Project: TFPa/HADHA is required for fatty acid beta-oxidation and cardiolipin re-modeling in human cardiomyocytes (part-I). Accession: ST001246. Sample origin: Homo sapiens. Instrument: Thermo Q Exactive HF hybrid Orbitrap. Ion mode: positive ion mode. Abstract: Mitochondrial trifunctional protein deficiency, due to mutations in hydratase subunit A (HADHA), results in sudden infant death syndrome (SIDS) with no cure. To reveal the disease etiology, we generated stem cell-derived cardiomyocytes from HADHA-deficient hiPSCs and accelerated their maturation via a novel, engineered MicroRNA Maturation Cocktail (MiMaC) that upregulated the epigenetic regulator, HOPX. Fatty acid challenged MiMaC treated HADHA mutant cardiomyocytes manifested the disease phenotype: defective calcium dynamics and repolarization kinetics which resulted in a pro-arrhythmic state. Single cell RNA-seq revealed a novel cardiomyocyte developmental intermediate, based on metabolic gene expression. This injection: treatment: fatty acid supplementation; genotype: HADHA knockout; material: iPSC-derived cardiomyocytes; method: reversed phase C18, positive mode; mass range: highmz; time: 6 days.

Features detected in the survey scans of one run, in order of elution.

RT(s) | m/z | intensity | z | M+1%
694 | 1505.3023 | 1.2e5 | - | -
694 | 1455.2899 | 8.2e4 | 1 | 54
694 | 1521.2911 | 7.6e4 | 1 | 116
694 | 1442.3301 | 6.4e4 | - | -
694 | 1458.3784 | 3.9e4 | - | -
694 | 1436.5272 | 1.2e5 | 1 | 117
694 | 1556.2469 | 5.4e4 | 1 | 94
695 | 1432.1936 | 3.2e5 | - | -
695 | 1452.2906 | 3.0e5 | 1 | 96
695 | 1433.6349 | 1.4e5 | - | -
695 | 1500.9238 | 1.7e5 | - | -
695 | 1447.3567 | 1.4e5 | - | -
695 | 1499.8526 | 1.3e5 | - | -
695 | 1368.3941 | 1.3e5 | - | -
695 | 1367.4601 | 1.2e5 | - | -
696 | 1446.3621 | 1.5e5 | 1 | 107
696 | 1416.5974 | 1.6e5 | 1 | 102
696 | 1419.3509 | 1.2e5 | - | -
696 | 1431.0907 | 2.9e5 | 1 | 104
697 | 1432.1938 | 3.8e5 | 1 | 78
697 | 1368.3658 | 1.4e5 | - | -
697 | 1547.4922 | 3.0e5 | - | -
697 | 1454.2930 | 1.7e5 | - | -
697 | 1877.7019 | 1.6e5 | 1 | 117
697 | 1787.6445 | 4.1e4 | - | -
697 | 1430.3743 | 1.3e5 | - | -
698 | 1499.8598 | 1.1e5 | - | -
698 | 1441.3256 | 4.1e5 | 1 | 24
698 | 1571.5004 | 2.5e5 | 1 | 99
698 | 1436.1028 | 2.2e5 | 1 | 89
698 | 1691.5797 | 1.8e5 | - | -
698 | 1405.3414 | 1.3e5 | 1 | 107
698 | 1548.4909 | 1.4e5 | - | -
698 | 1367.4614 | 1.2e5 | - | -
698 | 1795.4899 | 1.2e5 | 1 | 113
698 | 1603.4781 | 1.1e5 | - | -
698 | 1686.6329 | 7.9e4 | - | -
698 | 1554.4536 | 7.7e4 | - | -
698 | 1499.2885 | 7.4e4 | - | -
699 | 1494.2697 | 3.4e5 | 1 | 117
699 | 1692.5915 | 1.3e5 | - | -
699 | 1690.5860 | 1.2e5 | - | -
699 | 1716.5934 | 9.5e4 | 1 | 111
699 | 1521.2915 | 8.8e4 | 1 | 91
699 | 1794.4972 | 4.8e4 | - | -
699 | 1602.4667 | 1.1e5 | - | -
699 | 1506.3072 | 6.7e4 | - | -
699 | 1665.5717 | 5.9e4 | - | -
700 | 1604.4747 | 7.4e4 | 1 | 35
700 | 1801.3446 | 5.8e4 | 1 | 51
700 | 1523.2971 | 4.5e4 | - | -
700 | 1410.3033 | 7.4e4 | 1 | 110
704 | 1445.3763 | 5.2e4 | - | -
705 | 1450.3319 | 1.6e5 | 1 | 120
705 | 1446.3797 | 5.7e4 | 1 | 60
706 | 1453.3535 | 4.6e4 | 1 | 40
706 | 1673.5218 | 4.1e4 | - | -
707 | 1646.5024 | 4.0e4 | 1 | 108
707 | 1441.3470 | 6.4e4 | 1 | 42
708 | 1870.5097 | 4.8e4 | - | -
708 | 1871.5092 | 4.9e4 | 1 | 89
712 | 1212.9923 | 6.7e4 | 1 | 92
712 | 1217.9474 | 5.2e4 | 1 | 91
712 | 1487.2089 | 3.9e4 | 1 | 104
714 | 1262.0902 | 3.8e4 | 1 | 87
715 | 1606.5074 | 5.3e4 | 1 | 112
715 | 1464.3481 | 4.4e4 | 1 | 111
715 | 1493.3848 | 9.1e4 | 1 | 58
716 | 1283.0716 | 2.4e5 | 1 | 94
716 | 1492.3811 | 7.9e4 | - | -
716 | 1288.0259 | 1.9e5 | 1 | 96
716 | 1466.3630 | 9.2e4 | 1 | 88
717 | 1440.3474 | 4.7e4 | 1 | 80
719 | 1490.2267 | 1.5e5 | 1 | 60
719 | 1463.2082 | 1.1e5 | - | -
719 | 1516.2422 | 8.0e4 | 1 | 66
719 | 1465.2143 | 6.0e4 | - | -
719 | 1494.1735 | 5.6e4 | 1 | 110
719 | 1489.2235 | 1.4e5 | - | -
719 | 1241.0239 | 1.3e5 | 1 | 89
719 | 1464.2115 | 1.1e5 | - | -
719 | 1515.2393 | 7.5e4 | - | -
719 | 1245.9749 | 6.2e4 | 1 | 94
719 | 1468.1614 | 4.7e4 | 1 | 100
723 | 1365.1485 | 1.7e5 | 1 | 104
723 | 1264.0290 | 6.8e4 | 1 | 120
723 | 1308.0654 | 6.6e4 | 1 | 112
723 | 1337.1205 | 4.5e4 | 1 | 78
724 | 1517.2539 | 5.0e4 | 1 | 112
724 | 1491.2389 | 4.5e4 | 1 | 104
728 | 1261.1759 | 7.3e4 | 1 | 97
729 | 1225.1069 | 4.2e4 | 1 | 86
729 | 1268.1411 | 2.6e5 | 1 | 99
729 | 1326.1036 | 8.3e4 | 1 | 102
729 | 1246.1636 | 6.6e4 | 1 | 96
729 | 1333.2698 | 4.1e4 | 1 | 91
729 | 1284.1168 | 4.0e4 | 1 | 94
730 | 1205.1422 | 5.6e4 | 1 | 82
731 | 1220.1579 | 5.8e4 | - | -
731 | 1227.1199 | 3.9e4 | - | -
731 | 1219.1549 | 7.1e4 | - | -
732 | 1329.2378 | 2.6e5 | 1 | 105
732 | 1345.2306 | 8.3e4 | 1 | 96
733 | 1234.1702 | 7.6e4 | - | -
733 | 1394.1647 | 3.9e5 | 1 | 103
733 | 1314.2243 | 2.1e5 | 1 | 104
733 | 1401.3279 | 1.2e5 | 1 | 102
733 | 1352.1769 | 1.2e5 | 1 | 113
733 | 1512.0806 | 1.1e5 | 1 | 76
733 | 1359.2705 | 1.0e5 | 1 | 84
733 | 1233.1685 | 1.0e5 | - | -
733 | 1415.3424 | 9.8e4 | 1 | 115
733 | 1452.1215 | 8.9e4 | 1 | 119
733 | 1510.0785 | 6.9e4 | 1 | 100
733 | 1387.3136 | 6.7e4 | 1 | 106
733 | 1333.4428 | 6.1e4 | - | -
733 | 1358.2618 | 6.0e4 | - | -
733 | 1570.0399 | 6.0e4 | 1 | 79
733 | 1479.1411 | 5.8e4 | 1 | 85
733 | 1340.0157 | 5.5e4 | 1 | 73
733 | 1332.4945 | 5.0e4 | 1 | 56
733 | 1500.4092 | 5.0e4 | 1 | 79
733 | 1235.1764 | 4.3e4 | 1 | 56
733 | 1373.2901 | 4.2e4 | 1 | 98
733 | 1628.0014 | 4.2e4 | - | -
733 | 1203.1157 | 4.1e4 | 1 | 86
733 | 1538.9224 | 4.0e4 | 1 | 49
733 | 1332.0644 | 7.4e4 | 3 | 231
733 | 1421.1787 | 6.1e4 | 1 | 96
734 | 1247.1832 | 1.1e5 | 1 | 83
734 | 1390.1815 | 9.3e4 | - | -
734 | 1275.0914 | 6.2e4 | - | -
734 | 1339.0132 | 4.4e4 | - | -
734 | 1309.1781 | 4.3e4 | 1 | 103
734 | 1505.2687 | 4.2e4 | - | -
734 | 1277.0952 | 4.1e4 | - | -
736 | 1397.3003 | 1.9e5 | 1 | 115
736 | 1389.1787 | 8.1e4 | - | -
736 | 1275.2138 | 7.3e4 | - | -
736 | 1261.1999 | 7.2e4 | 1 | 80
736 | 1276.0940 | 6.2e4 | - | -
736 | 1399.5166 | 6.0e4 | 1 | 110
736 | 1413.2964 | 5.6e4 | 1 | 122
736 | 1503.2651 | 4.4e4 | 1 | 135
736 | 1461.2173 | 4.1e4 | - | -
736 | 1426.3245 | 4.0e4 | - | -
736 | 1520.1845 | 5.3e4 | - | -
736 | 1462.2255 | 2.6e5 | 1 | 113
736 | 1382.2878 | 1.1e5 | 1 | 118
736 | 1470.3943 | 8.7e4 | 1 | 62
736 | 1483.4078 | 7.6e4 | 1 | 109
736 | 1427.3293 | 7.4e4 | 1 | 65
736 | 1276.2163 | 6.6e4 | - | -
736 | 1399.1111 | 4.9e4 | 1 | 101
736 | 1489.2476 | 4.4e4 | 1 | 99
736 | 1347.1315 | 4.1e4 | 1 | 129
737 | 1521.1853 | 8.8e4 | 1 | 113
737 | 1329.2348 | 7.0e4 | 1 | 113
737 | 1420.2424 | 6.7e4 | 1 | 115
737 | 1289.2295 | 5.3e4 | 1 | 86
737 | 1578.1433 | 4.4e4 | 1 | 123
738 | 1465.3608 | 4.1e4 | 1 | 122
739 | 1391.1824 | 6.0e4 | - | -
739 | 1373.2587 | 6.0e4 | 1 | 106
739 | 1472.3237 | 1.2e5 | 1 | 118
739 | 1530.2905 | 4.7e4 | 1 | 132
739 | 1219.1531 | 4.9e4 | 1 | 84
740 | 1398.3013 | 3.8e4 | - | -
741 | 1328.1145 | 1.2e5 | 1 | 94
741 | 1440.2399 | 8.4e4 | 1 | 100
741 | 1225.8370 | 4.0e4 | 1 | 79
741 | 1535.4398 | 2.7e5 | 1 | 122
746 | 1373.2124 | 5.5e4 | 1 | 104
749 | 1709.5150 | 4.4e4 | 1 | 129
750 | 1527.4351 | 5.0e4 | 1 | 102
750 | 1593.4828 | 4.2e4 | 1 | 131
752 | 1595.4976 | 9.1e4 | 1 | 121
752 | 1569.4826 | 5.1e4 | 1 | 122
754 | 1663.5601 | 4.6e4 | 1 | 135
755 | 1501.3465 | 1.2e5 | 1 | 122
755 | 1506.3007 | 5.3e4 | 1 | 114
